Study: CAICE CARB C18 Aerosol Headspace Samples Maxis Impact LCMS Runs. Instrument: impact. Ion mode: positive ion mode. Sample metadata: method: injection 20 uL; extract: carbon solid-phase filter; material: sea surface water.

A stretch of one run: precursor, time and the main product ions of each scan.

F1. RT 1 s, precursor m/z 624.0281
mz:622.0291 int:100 / mz:540.0066 int:12 / mz:558.0170 int:5 / mz:477.9883 int:5 / mz:475.9937 int:3 / mz:393.9714 int:3

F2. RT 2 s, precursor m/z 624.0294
mz:622.0284 int:100 / mz:540.0042 int:12 / mz:477.9880 int:5 / mz:558.0139 int:4

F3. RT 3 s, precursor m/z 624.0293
mz:622.0287 int:100 / mz:540.0056 int:11 / mz:477.9888 int:5 / mz:558.0148 int:4

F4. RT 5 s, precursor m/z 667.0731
mz:622.0240 int:100 / mz:623.0282 int:18 / mz:539.9974 int:11 / mz:475.9901 int:6 / mz:477.9933 int:4 / mz:195.0547 int:4 / mz:621.5135 int:4 / mz:298.2459 int:4 / mz:455.9689 int:4 / mz:477.9810 int:4 / mz:497.7552 int:3 / mz:540.9968 int:3 / mz:245.9931 int:3 / mz:354.9273 int:3

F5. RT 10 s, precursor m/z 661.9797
mz:622.0269 int:100 / mz:432.8997 int:13 / mz:521.7457 int:13 / mz:532.8367 int:12 / mz:362.9402 int:11 / mz:448.8059 int:11 / mz:444.0290 int:11 / mz:290.8676 int:11 / mz:290.9185 int:10 / mz:363.0122 int:10 / mz:542.8624 int:10 / mz:262.9939 int:10 / mz:269.9990 int:10 / mz:358.0849 int:10

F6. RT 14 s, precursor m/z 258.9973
mz:98.9754 int:100 / mz:132.9580 int:17 / mz:142.9330 int:16 / mz:99.9869 int:13 / mz:114.9484 int:11 / mz:151.9759 int:11 / mz:163.1438 int:11 / mz:158.9931 int:10 / mz:182.9996 int:10 / mz:225.0063 int:10 / mz:243.0144 int:10 / mz:99.9730 int:10 / mz:116.9832 int:10 / mz:174.9631 int:10

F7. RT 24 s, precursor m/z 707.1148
mz:622.0266 int:100 / mz:623.0452 int:21 / mz:272.9115 int:15 / mz:392.3335 int:14 / mz:525.8506 int:13 / mz:540.0212 int:13 / mz:359.7876 int:12 / mz:622.1630 int:12 / mz:250.9140 int:12 / mz:522.8726 int:11 / mz:588.7380 int:11 / mz:624.0889 int:11 / mz:646.0064 int:11 / mz:158.9651 int:10

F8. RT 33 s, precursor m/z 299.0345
mz:208.9890 int:100 / mz:198.9941 int:91 / mz:200.9913 int:65 / mz:210.9858 int:30 / mz:299.0312 int:24 / mz:209.9866 int:22 / mz:174.0205 int:16 / mz:200.0579 int:15 / mz:241.0011 int:14 / mz:212.0654 int:12 / mz:212.0017 int:11 / mz:199.9966 int:10 / mz:177.9139 int:10 / mz:191.0874 int:10

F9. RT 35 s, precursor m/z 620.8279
mz:540.0056 int:100 / mz:477.9867 int:39 / mz:558.0148 int:28 / mz:393.9736 int:21 / mz:475.9960 int:21 / mz:455.9882 int:17 / mz:415.9688 int:16 / mz:413.9751 int:16 / mz:541.0075 int:14 / mz:351.9601 int:11 / mz:331.9520 int:9 / mz:333.9498 int:7 / mz:290.9309 int:7 / mz:457.9808 int:6

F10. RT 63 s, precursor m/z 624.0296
mz:622.0291 int:100 / mz:540.0050 int:12 / mz:477.9878 int:6 / mz:558.0147 int:4 / mz:455.9883 int:4 / mz:475.9920 int:3

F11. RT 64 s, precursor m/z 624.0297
mz:622.0286 int:100 / mz:540.0050 int:13 / mz:477.9884 int:5 / mz:558.0142 int:5 / mz:475.9928 int:3

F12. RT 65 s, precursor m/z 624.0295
mz:622.0290 int:100 / mz:540.0051 int:11 / mz:477.9889 int:5 / mz:558.0162 int:4 / mz:393.9695 int:3

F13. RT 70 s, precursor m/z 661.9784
mz:622.0237 int:100 / mz:418.9877 int:15 / mz:489.8195 int:14 / mz:116.9183 int:14 / mz:477.9527 int:13 / mz:622.7290 int:12 / mz:535.9629 int:11 / mz:615.1008 int:11 / mz:457.9729 int:11 / mz:540.0017 int:11 / mz:231.0841 int:10 / mz:294.2349 int:10 / mz:604.7927 int:10 / mz:184.0907 int:9

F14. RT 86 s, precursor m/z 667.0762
mz:622.0257 int:100 / mz:623.0317 int:23 / mz:539.9972 int:22 / mz:477.9860 int:8 / mz:558.0046 int:8 / mz:334.9131 int:7 / mz:297.0246 int:6 / mz:354.9310 int:6 / mz:291.9335 int:6 / mz:498.9671 int:6 / mz:622.1692 int:5 / mz:187.0459 int:5 / mz:434.8833 int:5 / mz:312.1088 int:5

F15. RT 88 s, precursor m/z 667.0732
mz:622.0272 int:100 / mz:623.0287 int:24 / mz:540.0148 int:12 / mz:558.0252 int:10 / mz:624.0197 int:9 / mz:478.0117 int:8 / mz:607.7155 int:7 / mz:473.8013 int:7 / mz:373.9672 int:7 / mz:477.9735 int:6 / mz:474.8926 int:6 / mz:542.2418 int:6 / mz:475.9853 int:6 / mz:247.1142 int:6

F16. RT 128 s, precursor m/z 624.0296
mz:622.0294 int:100 / mz:540.0052 int:11 / mz:477.9899 int:4 / mz:558.0164 int:3

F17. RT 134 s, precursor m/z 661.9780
mz:622.0246 int:100 / mz:540.0190 int:14 / mz:477.8356 int:12 / mz:478.9839 int:11 / mz:208.9494 int:11 / mz:493.8241 int:11 / mz:460.4148 int:11 / mz:477.9965 int:11 / mz:579.8419 int:11 / mz:393.9585 int:11 / mz:407.8695 int:11 / mz:432.9407 int:10 / mz:420.9807 int:10 / mz:404.7631 int:10

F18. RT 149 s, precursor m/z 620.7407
mz:540.0051 int:100 / mz:477.9892 int:35 / mz:558.0152 int:34 / mz:393.9700 int:26 / mz:455.9889 int:23 / mz:475.9925 int:21 / mz:415.9742 int:21 / mz:413.9768 int:18 / mz:541.0070 int:14 / mz:331.9542 int:13 / mz:457.9866 int:12 / mz:373.9633 int:10 / mz:351.9626 int:9 / mz:289.9437 int:7

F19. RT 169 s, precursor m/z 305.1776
mz:305.1760 int:100 / mz:145.0799 int:34 / mz:289.1442 int:29 / mz:173.1100 int:24 / mz:146.0873 int:21 / mz:251.1359 int:18 / mz:248.0533 int:14 / mz:277.1414 int:14 / mz:219.0782 int:13 / mz:236.1133 int:13 / mz:187.0871 int:13 / mz:131.0573 int:12 / mz:278.1549 int:12 / mz:132.0679 int:11

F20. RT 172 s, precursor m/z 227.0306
mz:150.0255 int:100 / mz:181.9979 int:71 / mz:118.0518 int:68 / mz:180.9903 int:53 / mz:149.0179 int:47 / mz:227.0289 int:11 / mz:183.9901 int:10 / mz:133.0353 int:10 / mz:106.0517 int:9 / mz:122.0051 int:9 / mz:175.0344 int:9 / mz:152.0172 int:8 / mz:211.1250 int:7 / mz:179.1511 int:7

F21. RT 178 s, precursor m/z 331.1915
mz:199.1226 int:100 / mz:331.1943 int:58 / mz:132.0674 int:42 / mz:200.1287 int:17 / mz:131.0605 int:15 / mz:236.1043 int:14 / mz:133.0752 int:14 / mz:184.0982 int:13 / mz:149.0609 int:12 / mz:251.1261 int:11 / mz:211.0955 int:10 / mz:145.0771 int:10 / mz:265.1440 int:9 / mz:124.1115 int:7

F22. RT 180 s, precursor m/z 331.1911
mz:199.1250 int:100 / mz:331.1927 int:67 / mz:132.0688 int:20 / mz:200.1280 int:19 / mz:145.0758 int:14 / mz:184.1013 int:11 / mz:131.0604 int:9 / mz:277.1479 int:8 / mz:236.1092 int:8 / mz:173.1078 int:7 / mz:265.1473 int:6 / mz:251.1337 int:6 / mz:159.0894 int:6 / mz:187.1300 int:5

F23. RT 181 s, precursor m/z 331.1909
mz:199.1240 int:100 / mz:331.1923 int:61 / mz:132.0694 int:39 / mz:145.0762 int:21 / mz:131.0612 int:16 / mz:133.0737 int:14 / mz:184.1024 int:13 / mz:172.1025 int:9 / mz:211.0961 int:8 / mz:149.0635 int:8 / mz:200.1289 int:6 / mz:235.0995 int:6 / mz:171.0976 int:5 / mz:236.1077 int:5

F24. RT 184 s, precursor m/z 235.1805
mz:117.0433 int:100 / mz:119.0586 int:88 / mz:212.9729 int:85 / mz:114.9466 int:80 / mz:150.9680 int:72 / mz:189.1599 int:68 / mz:144.0563 int:67 / mz:216.1529 int:67 / mz:98.9756 int:65 / mz:211.1544 int:65 / mz:149.9655 int:60 / mz:145.0748 int:57 / mz:156.1425 int:57 / mz:187.0871 int:55

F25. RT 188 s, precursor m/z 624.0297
mz:622.0299 int:100 / mz:540.0050 int:11 / mz:477.9886 int:4 / mz:558.0145 int:4 / mz:475.9925 int:3

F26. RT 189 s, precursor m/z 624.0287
mz:622.0292 int:100 / mz:540.0048 int:12 / mz:477.9893 int:5 / mz:558.0142 int:5 / mz:393.9706 int:4

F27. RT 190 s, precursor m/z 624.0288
mz:622.0287 int:100 / mz:540.0046 int:14 / mz:558.0157 int:5 / mz:477.9885 int:4 / mz:393.9751 int:3 / mz:475.9928 int:3

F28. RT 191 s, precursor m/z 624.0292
mz:622.0287 int:100 / mz:540.0060 int:13 / mz:558.0146 int:5 / mz:477.9911 int:4 / mz:475.9937 int:3

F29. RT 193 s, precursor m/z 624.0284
mz:622.0291 int:100 / mz:540.0048 int:11 / mz:477.9889 int:7 / mz:558.0156 int:5

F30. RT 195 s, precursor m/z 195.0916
mz:195.0940 int:100 / mz:132.9612 int:12 / mz:98.9761 int:12 / mz:92.0520 int:11 / mz:134.9629 int:7 / mz:84.9904 int:7 / mz:155.9759 int:7 / mz:158.8951 int:7 / mz:116.9851 int:6 / mz:110.8916 int:6 / mz:128.0629 int:6 / mz:122.0964 int:6 / mz:142.9556 int:6 / mz:172.0873 int:3

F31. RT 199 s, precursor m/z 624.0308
mz:622.0299 int:100 / mz:540.0060 int:12 / mz:558.0187 int:5 / mz:477.9914 int:5

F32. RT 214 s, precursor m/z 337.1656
mz:236.1097 int:100 / mz:337.1652 int:43 / mz:335.1354 int:29 / mz:322.1475 int:18 / mz:256.9627 int:17 / mz:221.0892 int:17 / mz:139.0807 int:15 / mz:237.1070 int:14 / mz:334.1574 int:14 / mz:277.1364 int:13 / mz:247.1014 int:12 / mz:237.0721 int:12 / mz:189.0806 int:12 / mz:143.0841 int:11

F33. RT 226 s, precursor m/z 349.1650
mz:303.1617 int:100 / mz:349.1675 int:49 / mz:304.1664 int:37 / mz:236.1023 int:32 / mz:248.1060 int:15 / mz:275.1196 int:10 / mz:302.1505 int:10 / mz:221.0744 int:9 / mz:235.0997 int:9 / mz:262.1246 int:9 / mz:274.1282 int:8 / mz:237.1103 int:7 / mz:260.1108 int:7 / mz:305.1719 int:7

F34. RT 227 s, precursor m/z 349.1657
mz:303.1599 int:100 / mz:236.1071 int:46 / mz:349.1647 int:34 / mz:304.1672 int:25 / mz:248.1030 int:19 / mz:276.1483 int:17 / mz:221.0836 int:16 / mz:211.0936 int:14 / mz:247.0976 int:13 / mz:275.1339 int:13 / mz:305.1704 int:12 / mz:347.1822 int:11 / mz:235.0970 int:10 / mz:274.1264 int:10

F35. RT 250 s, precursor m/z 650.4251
mz:622.0289 int:100 / mz:539.9988 int:30 / mz:623.0318 int:19 / mz:133.0853 int:12 / mz:177.1139 int:12 / mz:478.0059 int:12 / mz:476.0043 int:11 / mz:455.9796 int:9 / mz:331.9476 int:9 / mz:427.1893 int:6 / mz:444.8434 int:6 / mz:290.9393 int:6 / mz:290.9905 int:6 / mz:621.5797 int:6

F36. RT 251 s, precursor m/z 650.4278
mz:622.0286 int:100 / mz:623.0359 int:12 / mz:338.2173 int:10 / mz:477.9899 int:7 / mz:539.9944 int:6 / mz:177.1103 int:5 / mz:167.9391 int:3 / mz:499.0265 int:3 / mz:317.2386 int:3 / mz:252.0059 int:3 / mz:457.0086 int:3

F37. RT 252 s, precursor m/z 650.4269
mz:622.0273 int:100 / mz:540.0035 int:15 / mz:623.0358 int:13 / mz:477.9878 int:9 / mz:558.0370 int:9 / mz:393.9681 int:8 / mz:351.9644 int:7 / mz:558.0054 int:7 / mz:415.9617 int:6 / mz:289.9434 int:5 / mz:475.9937 int:5 / mz:270.9712 int:5 / mz:411.9767 int:4 / mz:254.9998 int:4

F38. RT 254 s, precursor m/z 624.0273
mz:622.0288 int:100 / mz:540.0060 int:14 / mz:477.9902 int:5 / mz:558.0143 int:4 / mz:393.9710 int:4 / mz:455.9873 int:3 / mz:415.9706 int:3

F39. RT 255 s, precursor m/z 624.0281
mz:622.0292 int:100 / mz:540.0039 int:12 / mz:477.9877 int:4 / mz:475.9939 int:4 / mz:558.0154 int:3

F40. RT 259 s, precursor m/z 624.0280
mz:622.0289 int:100 / mz:540.0043 int:11 / mz:477.9877 int:6 / mz:558.0164 int:5 / mz:393.9665 int:3

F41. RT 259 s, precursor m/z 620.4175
mz:540.0052 int:100 / mz:477.9908 int:40 / mz:558.0145 int:36 / mz:393.9729 int:26 / mz:455.9877 int:26 / mz:415.9727 int:21 / mz:475.9948 int:20 / mz:413.9760 int:19 / mz:331.9566 int:12 / mz:541.0076 int:11 / mz:351.9570 int:10 / mz:457.9804 int:8 / mz:289.9437 int:8 / mz:291.9413 int:8

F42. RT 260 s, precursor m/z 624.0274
mz:622.0284 int:100 / mz:540.0062 int:10 / mz:477.9882 int:5 / mz:558.0167 int:4 / mz:624.0286 int:3

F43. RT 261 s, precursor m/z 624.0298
mz:622.0286 int:100 / mz:540.0059 int:15 / mz:477.9908 int:6 / mz:558.0150 int:5 / mz:393.9721 int:4 / mz:475.9941 int:4 / mz:624.0381 int:3

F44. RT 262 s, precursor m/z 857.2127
mz:219.1763 int:100 / mz:622.0262 int:24 / mz:220.1807 int:20 / mz:623.0270 int:7 / mz:204.1430 int:4 / mz:643.9964 int:3 / mz:47.9937 int:3 / mz:623.1356 int:3 / mz:455.8784 int:3

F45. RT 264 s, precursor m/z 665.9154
mz:622.0274 int:100 / mz:623.0326 int:12 / mz:558.0159 int:11 / mz:378.0168 int:11 / mz:221.1394 int:9 / mz:537.7385 int:9 / mz:516.8625 int:9 / mz:369.8727 int:9 / mz:139.0925 int:8 / mz:535.2463 int:8 / mz:175.0953 int:8 / mz:354.0337 int:8 / mz:625.0551 int:8 / mz:541.0217 int:8

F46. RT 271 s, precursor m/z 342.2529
mz:325.2272 int:100 / mz:342.2544 int:25 / mz:326.2302 int:13 / mz:145.0792 int:11 / mz:119.0665 int:6 / mz:173.1039 int:6 / mz:188.1278 int:6 / mz:233.1969 int:6 / mz:312.7179 int:6 / mz:240.1224 int:6 / mz:109.1065 int:5 / mz:325.3043 int:5 / mz:104.9897 int:5 / mz:132.0658 int:5

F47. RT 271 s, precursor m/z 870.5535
mz:233.1921 int:100 / mz:234.1948 int:27 / mz:235.2039 int:13 / mz:622.0295 int:7 / mz:196.9010 int:5 / mz:773.0793 int:5 / mz:127.0390 int:5 / mz:133.0812 int:5 / mz:236.1609 int:5 / mz:242.9223 int:5 / mz:443.2933 int:5 / mz:318.2524 int:5 / mz:481.2070 int:4 / mz:639.0931 int:4

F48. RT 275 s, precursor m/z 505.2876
mz:505.2911 int:100 / mz:243.1523 int:77 / mz:335.1987 int:29 / mz:244.1498 int:26 / mz:336.2040 int:21 / mz:215.1561 int:21 / mz:487.2852 int:20 / mz:318.1848 int:14 / mz:403.7282 int:12 / mz:317.1986 int:12 / mz:180.9773 int:11 / mz:158.0943 int:11 / mz:246.1342 int:11 / mz:238.0745 int:10

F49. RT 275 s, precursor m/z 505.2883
mz:505.2913 int:100 / mz:243.1489 int:90 / mz:335.1984 int:31 / mz:245.1371 int:29 / mz:215.1548 int:22 / mz:261.1571 int:20 / mz:487.2863 int:16 / mz:184.8958 int:16 / mz:247.1396 int:13 / mz:225.9657 int:13 / mz:185.9356 int:12 / mz:142.0868 int:12 / mz:128.9760 int:12 / mz:165.0754 int:12

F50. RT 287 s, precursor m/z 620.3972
mz:540.0057 int:100 / mz:558.0150 int:33 / mz:477.9919 int:32 / mz:475.9924 int:30 / mz:455.9887 int:21 / mz:413.9764 int:19 / mz:331.9536 int:18 / mz:393.9716 int:18 / mz:415.9714 int:16 / mz:269.9380 int:14 / mz:541.0074 int:13 / mz:291.9435 int:9 / mz:289.9475 int:9 / mz:353.9578 int:8

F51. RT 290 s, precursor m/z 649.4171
mz:622.0266 int:100 / mz:133.0873 int:14 / mz:243.1577 int:13 / mz:540.0073 int:11 / mz:623.0332 int:10 / mz:199.1226 int:9 / mz:480.7314 int:9 / mz:646.8730 int:9 / mz:553.2776 int:8 / mz:621.5947 int:8 / mz:335.1325 int:7 / mz:343.1263 int:7 / mz:469.7124 int:7 / mz:237.1549 int:7

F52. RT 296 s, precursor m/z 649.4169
mz:622.0270 int:100 / mz:623.0348 int:26 / mz:147.1021 int:18 / mz:262.9784 int:15 / mz:103.0739 int:15 / mz:109.0731 int:13 / mz:294.6892 int:12 / mz:413.1437 int:11 / mz:632.2890 int:11 / mz:540.0120 int:11 / mz:133.0891 int:10 / mz:311.0004 int:10 / mz:280.1671 int:10 / mz:192.1334 int:10

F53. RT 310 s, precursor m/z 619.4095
mz:540.0059 int:100 / mz:558.0179 int:35 / mz:477.9910 int:32 / mz:393.9712 int:28 / mz:415.9746 int:22 / mz:455.9879 int:21 / mz:413.9787 int:20 / mz:331.9561 int:17 / mz:475.9946 int:17 / mz:351.9614 int:10 / mz:289.9474 int:9 / mz:457.9892 int:8 / mz:353.9581 int:8 / mz:395.9579 int:8

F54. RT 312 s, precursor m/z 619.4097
mz:540.0052 int:100 / mz:558.0179 int:39 / mz:477.9912 int:32 / mz:393.9715 int:29 / mz:413.9771 int:25 / mz:455.9890 int:23 / mz:475.9929 int:22 / mz:331.9566 int:21 / mz:415.9714 int:14 / mz:289.9431 int:13 / mz:351.9651 int:10 / mz:457.9821 int:10 / mz:353.9568 int:10 / mz:541.0078 int:9

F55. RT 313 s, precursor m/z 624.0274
mz:622.0291 int:100 / mz:540.0062 int:11 / mz:477.9900 int:4 / mz:475.9952 int:3 / mz:558.0167 int:3 / mz:455.9915 int:3

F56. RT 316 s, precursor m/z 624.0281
mz:622.0283 int:100 / mz:540.0045 int:13 / mz:477.9872 int:5 / mz:558.0137 int:4 / mz:541.0109 int:4 / mz:624.0259 int:3 / mz:393.9702 int:3 / mz:455.9872 int:3 / mz:475.9949 int:3

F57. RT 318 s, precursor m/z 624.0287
mz:622.0280 int:100 / mz:540.0067 int:13 / mz:477.9876 int:6 / mz:558.0121 int:4 / mz:393.9713 int:3 / mz:475.9937 int:3

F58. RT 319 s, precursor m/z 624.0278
mz:622.0287 int:100 / mz:540.0061 int:12 / mz:558.0169 int:5 / mz:477.9887 int:4 / mz:455.9907 int:3 / mz:415.9734 int:3 / mz:475.9959 int:3 / mz:624.0328 int:3

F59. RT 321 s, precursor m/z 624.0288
mz:622.0283 int:100 / mz:540.0059 int:12 / mz:558.0165 int:7 / mz:477.9901 int:5 / mz:393.9689 int:4 / mz:475.9938 int:3

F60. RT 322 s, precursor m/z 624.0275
mz:622.0291 int:100 / mz:540.0070 int:13 / mz:558.0156 int:5 / mz:477.9896 int:5 / mz:455.9890 int:4 / mz:415.9745 int:4 / mz:393.9702 int:4 / mz:413.9771 int:4

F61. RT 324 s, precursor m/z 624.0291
mz:622.0288 int:100 / mz:540.0079 int:13 / mz:477.9888 int:8 / mz:475.9939 int:5 / mz:558.0177 int:4

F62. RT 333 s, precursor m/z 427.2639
mz:427.2659 int:100 / mz:262.9822 int:31 / mz:354.1266 int:13 / mz:186.9918 int:13 / mz:384.8825 int:13 / mz:280.9229 int:12 / mz:133.0776 int:12 / mz:269.8883 int:12 / mz:164.9166 int:12 / mz:232.9597 int:11 / mz:327.8443 int:11 / mz:209.0127 int:11 / mz:124.0753 int:11 / mz:201.0886 int:11

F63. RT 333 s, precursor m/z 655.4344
mz:622.0291 int:100 / mz:623.0255 int:23 / mz:262.9846 int:17 / mz:393.9626 int:16 / mz:608.9571 int:12 / mz:122.0085 int:11 / mz:516.2244 int:11 / mz:421.9728 int:11 / mz:539.9973 int:11 / mz:585.0875 int:10 / mz:261.1466 int:10 / mz:395.9583 int:10 / mz:527.9146 int:10 / mz:172.9910 int:10

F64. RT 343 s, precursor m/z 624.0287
mz:622.0288 int:100 / mz:540.0062 int:14 / mz:558.0153 int:5 / mz:477.9897 int:5 / mz:475.9926 int:4 / mz:455.9902 int:4

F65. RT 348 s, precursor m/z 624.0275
mz:622.0298 int:100 / mz:540.0054 int:14 / mz:477.9915 int:5 / mz:455.9877 int:5 / mz:558.0165 int:4 / mz:475.9917 int:3

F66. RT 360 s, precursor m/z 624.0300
mz:622.0300 int:100 / mz:540.0026 int:12 / mz:477.9858 int:6 / mz:558.0179 int:6 / mz:455.9886 int:4 / mz:475.9938 int:4 / mz:393.9686 int:3

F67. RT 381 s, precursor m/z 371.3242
mz:268.2650 int:100 / mz:269.2660 int:28 / mz:247.9281 int:12 / mz:271.9023 int:12 / mz:120.9369 int:8 / mz:250.9808 int:8 / mz:300.0006 int:8 / mz:227.1001 int:7 / mz:121.1009 int:6 / mz:98.9737 int:6 / mz:132.9630 int:6 / mz:231.0789 int:6 / mz:268.3180 int:6 / mz:272.9340 int:6

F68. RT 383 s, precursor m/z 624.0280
mz:622.0280 int:100 / mz:540.0063 int:12 / mz:558.0142 int:5 / mz:477.9901 int:4 / mz:393.9721 int:4 / mz:475.9941 int:3

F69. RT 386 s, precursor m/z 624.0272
mz:622.0286 int:100 / mz:540.0052 int:13 / mz:558.0175 int:6 / mz:477.9875 int:6 / mz:475.9919 int:3

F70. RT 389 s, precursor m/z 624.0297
mz:622.0284 int:100 / mz:540.0049 int:12 / mz:477.9876 int:7 / mz:558.0154 int:5 / mz:393.9699 int:3

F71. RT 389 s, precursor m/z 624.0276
mz:622.0286 int:100 / mz:540.0051 int:14 / mz:477.9896 int:6 / mz:393.9713 int:5 / mz:475.9974 int:4 / mz:558.0174 int:4 / mz:455.9861 int:3

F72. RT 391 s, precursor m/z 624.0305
mz:622.0276 int:100 / mz:540.0062 int:13 / mz:558.0139 int:6 / mz:624.0332 int:5 / mz:477.9859 int:5 / mz:475.9970 int:4 / mz:393.9700 int:4 / mz:413.9757 int:4 / mz:541.0085 int:4 / mz:331.9535 int:3

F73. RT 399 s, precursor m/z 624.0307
mz:622.0289 int:100 / mz:540.0047 int:12 / mz:477.9947 int:4 / mz:393.9705 int:4 / mz:558.0132 int:3 / mz:475.9904 int:3

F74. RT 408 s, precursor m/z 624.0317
mz:622.0295 int:100 / mz:540.0065 int:15 / mz:558.0143 int:6 / mz:475.9996 int:5 / mz:415.9764 int:4 / mz:477.9889 int:4 / mz:393.9738 int:4 / mz:624.0339 int:4

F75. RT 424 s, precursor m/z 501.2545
mz:501.2577 int:100 / mz:186.9936 int:20 / mz:254.9807 int:19 / mz:128.9423 int:16 / mz:338.9712 int:14 / mz:104.9916 int:13 / mz:196.9373 int:13 / mz:135.0049 int:12 / mz:252.1544 int:12 / mz:201.0919 int:12 / mz:262.9820 int:12 / mz:354.8612 int:12 / mz:221.1022 int:11 / mz:371.2126 int:11

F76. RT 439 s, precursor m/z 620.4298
mz:540.0077 int:100 / mz:475.9900 int:45 / mz:477.9902 int:43 / mz:558.0140 int:41 / mz:393.9753 int:34 / mz:413.9710 int:21 / mz:455.9849 int:19 / mz:415.9822 int:18 / mz:289.9471 int:18 / mz:336.9549 int:16 / mz:478.9861 int:16 / mz:395.9698 int:14 / mz:541.0070 int:13 / mz:351.9544 int:12

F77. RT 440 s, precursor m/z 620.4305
mz:540.0055 int:100 / mz:477.9890 int:36 / mz:558.0087 int:24 / mz:393.9720 int:21 / mz:413.9789 int:21 / mz:415.9687 int:20 / mz:558.0236 int:18 / mz:455.9885 int:18 / mz:475.9899 int:17 / mz:267.9377 int:15 / mz:289.9483 int:13 / mz:416.9579 int:12 / mz:353.9537 int:11 / mz:125.9905 int:11

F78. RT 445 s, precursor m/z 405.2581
mz:287.2478 int:100 / mz:323.1667 int:86 / mz:347.9019 int:84 / mz:260.8964 int:78 / mz:293.1316 int:70 / mz:230.9915 int:69 / mz:128.9581 int:67 / mz:228.9921 int:67 / mz:325.9035 int:66 / mz:354.1834 int:66 / mz:98.9757 int:64 / mz:118.9638 int:64 / mz:217.1197 int:64 / mz:338.9658 int:64

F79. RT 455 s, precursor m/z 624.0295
mz:622.0281 int:100 / mz:540.0112 int:21 / mz:477.9866 int:5 / mz:541.0139 int:5 / mz:455.9836 int:4 / mz:624.0320 int:4 / mz:393.9705 int:4 / mz:475.9972 int:3

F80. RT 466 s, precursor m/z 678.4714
mz:607.3866 int:100 / mz:551.3323 int:86 / mz:663.4532 int:78 / mz:495.2631 int:68 / mz:664.4593 int:65 / mz:552.3340 int:49 / mz:496.2826 int:45 / mz:268.9962 int:45 / mz:133.0831 int:40 / mz:439.2024 int:39 / mz:291.2279 int:37 / mz:608.3945 int:34 / mz:186.9978 int:33 / mz:496.2572 int:29

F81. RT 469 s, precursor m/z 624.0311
mz:622.0280 int:100 / mz:540.0073 int:14 / mz:558.0200 int:8 / mz:477.9875 int:5 / mz:624.0382 int:5 / mz:455.9866 int:4 / mz:475.9931 int:3

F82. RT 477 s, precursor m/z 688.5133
mz:685.4267 int:100 / mz:686.4341 int:64 / mz:133.0859 int:31 / mz:257.2474 int:31 / mz:177.1106 int:26 / mz:685.5323 int:14 / mz:169.1922 int:14 / mz:128.9492 int:13 / mz:221.1500 int:13 / mz:495.4044 int:12 / mz:564.2676 int:12 / mz:161.1208 int:12 / mz:401.2435 int:12 / mz:89.0568 int:11

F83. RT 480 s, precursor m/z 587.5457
mz:587.5451 int:100 / mz:344.9859 int:34 / mz:262.9778 int:33 / mz:231.1608 int:18 / mz:237.2071 int:18 / mz:269.0173 int:17 / mz:308.9632 int:17 / mz:104.9891 int:15 / mz:167.0127 int:15 / mz:264.9365 int:15 / mz:343.1412 int:14 / mz:370.8830 int:14 / mz:233.1787 int:14 / mz:355.9670 int:14

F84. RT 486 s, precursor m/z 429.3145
mz:429.3183 int:100 / mz:104.9915 int:22 / mz:182.9464 int:8 / mz:262.9840 int:8 / mz:269.0025 int:7 / mz:328.8792 int:6 / mz:180.9775 int:5 / mz:129.9905 int:5 / mz:316.8139 int:5 / mz:306.0829 int:5 / mz:186.9940 int:5 / mz:121.1186 int:4 / mz:280.9902 int:4 / mz:346.8903 int:4

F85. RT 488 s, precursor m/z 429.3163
mz:429.3221 int:100 / mz:104.9929 int:36 / mz:262.9850 int:35 / mz:186.9959 int:16 / mz:278.0911 int:16 / mz:304.1170 int:15 / mz:344.9782 int:14 / mz:204.9622 int:14 / mz:309.1590 int:14 / mz:311.3271 int:13 / mz:180.9748 int:13 / mz:164.0018 int:12 / mz:182.9547 int:12 / mz:411.2024 int:12

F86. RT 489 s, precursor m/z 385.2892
mz:385.2919 int:100 / mz:184.8924 int:32 / mz:154.9300 int:19 / mz:369.1235 int:18 / mz:136.9177 int:14 / mz:222.9570 int:14 / mz:93.9257 int:12 / mz:185.0611 int:12 / mz:222.9807 int:12 / mz:296.2482 int:12 / mz:315.3573 int:12 / mz:236.9254 int:11 / mz:166.0786 int:11 / mz:213.0921 int:11

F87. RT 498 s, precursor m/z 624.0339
mz:622.0283 int:100 / mz:540.0063 int:12 / mz:477.9888 int:6 / mz:455.9917 int:5 / mz:541.0073 int:4 / mz:413.9781 int:4 / mz:393.9753 int:4 / mz:558.0157 int:3

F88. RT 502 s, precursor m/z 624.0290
mz:622.0317 int:100 / mz:540.0072 int:15 / mz:558.0211 int:6 / mz:477.9907 int:5 / mz:393.9707 int:3

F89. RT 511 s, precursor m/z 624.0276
mz:622.0283 int:100 / mz:540.0069 int:13 / mz:455.9903 int:5 / mz:477.9938 int:4 / mz:291.9357 int:4 / mz:415.9742 int:3 / mz:475.9956 int:3 / mz:558.0138 int:3

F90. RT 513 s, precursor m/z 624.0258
mz:622.0279 int:100 / mz:540.0043 int:13 / mz:477.9912 int:7 / mz:558.0182 int:6 / mz:393.9717 int:5 / mz:475.9987 int:4 / mz:541.0192 int:4 / mz:624.0291 int:4

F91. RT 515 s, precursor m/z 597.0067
mz:186.9969 int:100 / mz:269.0035 int:45 / mz:104.9928 int:41 / mz:310.3182 int:31 / mz:184.8889 int:25 / mz:284.9609 int:22 / mz:128.9559 int:18 / mz:267.8968 int:16 / mz:270.0094 int:16 / mz:282.9102 int:16 / mz:346.9756 int:14 / mz:278.9474 int:14 / mz:51.0812 int:13 / mz:324.8385 int:13
